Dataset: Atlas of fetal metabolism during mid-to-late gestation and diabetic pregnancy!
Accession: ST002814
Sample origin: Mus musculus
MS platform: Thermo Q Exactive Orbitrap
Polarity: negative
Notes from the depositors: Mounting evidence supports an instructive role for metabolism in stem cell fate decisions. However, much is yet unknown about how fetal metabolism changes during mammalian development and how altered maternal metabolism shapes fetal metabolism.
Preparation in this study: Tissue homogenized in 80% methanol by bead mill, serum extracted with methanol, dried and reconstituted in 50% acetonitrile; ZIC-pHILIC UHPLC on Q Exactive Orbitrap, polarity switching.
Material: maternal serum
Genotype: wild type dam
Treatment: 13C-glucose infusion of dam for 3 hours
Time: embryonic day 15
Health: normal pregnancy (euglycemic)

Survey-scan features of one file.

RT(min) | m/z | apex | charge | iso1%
17.81 | 678.688 | 2.1e4 | - | -
17.81 | 596.742 | 2.1e4 | - | -
17.81 | 890.616 | 2.1e4 | - | -
17.81 | 502.769 | 2.0e4 | - | -
17.81 | 641.737 | 2.0e4 | - | -
17.81 | 710.696 | 1.9e4 | - | -
17.81 | 744.698 | 1.9e4 | - | -
17.81 | 962.633 | 1.8e4 | - | -
17.81 | 784.652 | 1.8e4 | - | -
17.81 | 729.671 | 1.7e4 | - | -
17.81 | 680.718 | 1.5e4 | - | -
17.81 | 441.821 | 1.5e4 | - | -
17.81 | 741.688 | 1.4e4 | - | -
17.81 | 486.795 | 1.4e4 | - | -
17.81 | 518.794 | 1.3e4 | - | -
17.87 | 350.869 | 4.1e5 | 1 | 5
17.87 | 472.806 | 1.6e5 | - | -
17.87 | 424.827 | 1.6e5 | 1 | 22
17.87 | 371.845 | 1.0e5 | - | -
17.87 | 644.742 | 9.4e4 | - | -
17.87 | 578.770 | 7.1e4 | - | -
17.87 | 100.996 | 6.8e4 | - | -
17.87 | 594.744 | 6.0e4 | - | -
17.87 | 628.767 | 5.7e4 | - | -
17.87 | 116.927 | 5.1e4 | - | -
17.87 | 394.858 | 4.9e4 | - | -
17.87 | 856.671 | 4.9e4 | - | -
17.87 | 994.582 | 3.4e4 | - | -
17.87 | 474.804 | 3.1e4 | - | -
17.87 | 182.946 | 3.1e4 | - | -
17.87 | 506.829 | 3.0e4 | - | -
17.87 | 591.759 | 2.9e4 | - | -
17.87 | 649.725 | 2.8e4 | - | -
17.87 | 293.897 | 2.7e4 | - | -
17.87 | 713.697 | 2.4e4 | 1 | 54
17.87 | 657.711 | 2.4e4 | - | -
17.87 | 540.776 | 2.3e4 | - | -
17.87 | 619.742 | 2.3e4 | - | -
17.87 | 700.708 | 2.2e4 | - | -
17.87 | 705.711 | 1.8e4 | - | -
17.87 | 906.589 | 1.8e4 | - | -
17.87 | 721.684 | 1.6e4 | - | -
17.87 | 569.777 | 1.6e4 | - | -
17.87 | 545.767 | 1.5e4 | - | -
17.87 | 684.733 | 1.5e4 | - | -
17.87 | 302.889 | 1.5e4 | - | -
17.87 | 413.836 | 1.4e4 | - | -
17.93 | 294.902 | 2.6e5 | - | -
17.93 | 334.895 | 2.0e5 | - | -
17.93 | 400.866 | 1.5e5 | - | -
17.93 | 456.832 | 1.5e5 | - | -
17.93 | 363.858 | 1.1e5 | 1 | 19
17.93 | 522.804 | 1.0e5 | - | -
17.93 | 355.871 | 7.0e4 | - | -
17.93 | 766.680 | 6.8e4 | - | -
17.93 | 379.832 | 6.7e4 | - | -
17.93 | 408.853 | 6.6e4 | - | -
17.93 | 500.822 | 5.8e4 | - | -
17.93 | 888.617 | 5.7e4 | - | -
17.93 | 272.921 | 5.4e4 | - | -
17.93 | 750.706 | 4.5e4 | - | -
17.93 | 562.796 | 4.2e4 | - | -
17.93 | 184.988 | 3.5e4 | - | -
17.93 | 399.828 | 3.5e4 | - | -
17.93 | 978.608 | 3.1e4 | - | -
17.93 | 184.951 | 2.8e4 | - | -
17.93 | 184.953 | 2.5e4 | - | -
17.93 | 347.884 | 2.5e4 | - | -
17.93 | 469.822 | 1.9e4 | - | -
17.93 | 583.772 | 1.9e4 | - | -
17.93 | 874.643 | 1.7e4 | - | -
17.93 | 268.923 | 1.5e4 | - | -
17.93 | 686.733 | 1.5e4 | - | -
17.93 | 697.724 | 1.4e4 | - | -
17.93 | 144.993 | 1.3e4 | - | -
17.93 | 100.989 | 1.3e4 | - | -
17.99 | 312.913 | 9.0e4 | - | -
17.99 | 100.995 | 7.0e4 | - | -
17.99 | 383.854 | 5.9e4 | 1 | 29
17.99 | 872.644 | 5.9e4 | - | -
17.99 | 375.867 | 5.2e4 | - | -
17.99 | 485.796 | 5.1e4 | - | -
17.99 | 440.858 | 4.2e4 | - | -
17.99 | 477.809 | 3.8e4 | - | -
17.99 | 607.733 | 3.7e4 | - | -
17.99 | 328.887 | 3.6e4 | - | -
17.99 | 716.681 | 2.3e4 | - | -
17.99 | 484.798 | 2.0e4 | - | -
17.99 | 456.858 | 1.9e4 | - | -
17.99 | 611.754 | 1.9e4 | - | -
17.99 | 580.768 | 1.9e4 | - | -
17.99 | 662.715 | 1.8e4 | - | -
17.99 | 566.758 | 1.8e4 | - | -
17.99 | 423.829 | 1.7e4 | - | -
17.99 | 738.689 | 1.5e4 | - | -
18.05 | 100.973 | 6.2e4 | - | -
18.05 | 101.979 | 2.8e4 | - | -
18.05 | 599.747 | 2.7e4 | - | -
18.05 | 277.923 | 2.0e4 | - | -
18.05 | 425.329 | 1.8e4 | - | -
18.05 | 627.729 | 1.7e4 | - | -
18.05 | 672.721 | 1.6e4 | - | -
18.11 | 418.838 | 2.5e4 | - | -
18.11 | 372.891 | 1.7e4 | - | -
18.11 | 397.844 | 1.5e4 | - | -
18.11 | 494.830 | 1.4e4 | - | -
18.11 | 440.824 | 1.4e4 | - | -
18.11 | 677.689 | 1.2e4 | - | -
18.17 | 472.831 | 2.9e4 | - | -
18.17 | 454.837 | 2.6e4 | - | -
18.17 | 389.857 | 1.5e4 | - | -
18.17 | 457.796 | 1.2e4 | - | -
18.23 | 116.945 | 3.4e4 | - | -
18.23 | 388.866 | 3.3e4 | - | -
18.23 | 556.750 | 2.8e4 | - | -
18.23 | 372.844 | 2.4e4 | - | -
18.23 | 534.768 | 2.2e4 | - | -
18.23 | 375.843 | 2.0e4 | - | -
18.23 | 456.775 | 1.7e4 | - | -
18.23 | 476.811 | 1.7e4 | - | -
18.23 | 125.023 | 1.4e4 | - | -
18.23 | 400.828 | 1.3e4 | - | -
18.29 | 446.805 | 1.6e4 | - | -
18.29 | 473.809 | 1.4e4 | - | -
18.29 | 411.820 | 1.2e4 | - | -
18.35 | 183.027 | 1.0e5 | - | -
18.35 | 466.801 | 2.2e4 | - | -
18.35 | 438.816 | 1.5e4 | - | -
18.35 | 322.894 | 1.4e4 | - | -
18.41 | 588.739 | 1.7e4 | - | -
18.41 | 449.808 | 1.4e4 | - | -
18.41 | 604.713 | 1.2e4 | - | -
18.47 | 266.928 | 3.9e4 | - | -
18.47 | 470.811 | 3.4e4 | - | -
18.47 | 100.973 | 3.1e4 | - | -
18.47 | 482.775 | 2.4e4 | - | -
18.47 | 360.835 | 1.9e4 | - | -
18.47 | 688.697 | 1.8e4 | - | -
18.47 | 456.799 | 1.5e4 | - | -
18.47 | 366.868 | 1.4e4 | - | -
18.47 | 936.538 | 1.3e4 | - | -
18.47 | 520.727 | 1.3e4 | - | -
18.47 | 496.783 | 1.2e4 | - | -
18.47 | 261.882 | 1.2e4 | - | -
18.53 | 420.813 | 1.6e4 | - | -
18.53 | 506.778 | 1.4e4 | - | -
18.59 | 182.955 | 7.9e4 | - | -
18.59 | 348.873 | 3.9e4 | - | -
18.59 | 404.839 | 2.7e4 | - | -
18.59 | 184.952 | 2.6e4 | - | -
18.59 | 420.798 | 2.6e4 | - | -
18.59 | 182.948 | 2.3e4 | - | -
18.59 | 406.822 | 1.6e4 | - | -
18.59 | 582.732 | 1.5e4 | - | -
18.59 | 445.809 | 1.2e4 | - | -
18.65 | 358.798 | 5.8e4 | - | -
18.65 | 74.023 | 2.3e4 | - | -
18.65 | 486.784 | 2.3e4 | - | -
18.65 | 454.791 | 1.5e4 | - | -
18.71 | 364.847 | 4.2e4 | - | -
18.71 | 322.840 | 2.7e4 | - | -
18.71 | 308.881 | 2.5e4 | - | -
18.71 | 504.780 | 1.7e4 | - | -
18.71 | 400.788 | 1.7e4 | - | -
18.71 | 498.750 | 1.6e4 | - | -
18.71 | 453.797 | 1.5e4 | - | -
18.71 | 382.842 | 1.5e4 | - | -
18.71 | 461.783 | 1.5e4 | - | -
18.71 | 292.827 | 1.5e4 | - | -
18.71 | 482.734 | 1.4e4 | - | -
18.71 | 448.831 | 1.3e4 | - | -
18.71 | 526.761 | 1.3e4 | - | -
18.77 | 282.902 | 6.6e4 | - | -
18.77 | 182.979 | 3.1e4 | - | -
18.77 | 336.816 | 2.8e4 | - | -
18.77 | 464.806 | 2.6e4 | - | -
18.77 | 480.782 | 2.4e4 | - | -
18.77 | 184.985 | 2.0e4 | - | -
18.77 | 360.796 | 1.9e4 | - | -
18.77 | 324.855 | 1.8e4 | - | -
18.77 | 398.835 | 1.6e4 | - | -
18.83 | 236.860 | 1.3e5 | - | -
18.83 | 298.876 | 3.7e4 | - | -
18.83 | 182.945 | 3.1e4 | - | -
18.83 | 166.050 | 2.0e4 | - | -
18.83 | 382.860 | 1.9e4 | - | -
18.83 | 460.794 | 1.8e4 | - | -
18.83 | 332.865 | 1.7e4 | - | -
18.83 | 496.757 | 1.6e4 | - | -
18.83 | 156.907 | 1.5e4 | - | -
18.83 | 380.821 | 1.4e4 | - | -
18.89 | 232.904 | 2.9e4 | - | -
18.89 | 185.028 | 2.7e4 | - | -
18.89 | 514.768 | 2.4e4 | - | -
18.89 | 298.861 | 2.2e4 | - | -
18.89 | 442.805 | 1.5e4 | - | -
18.89 | 409.929 | 1.4e4 | - | -
18.95 | 240.889 | 2.8e4 | - | -
18.95 | 564.764 | 1.5e4 | - | -
19.01 | 250.918 | 3.6e4 | - | -
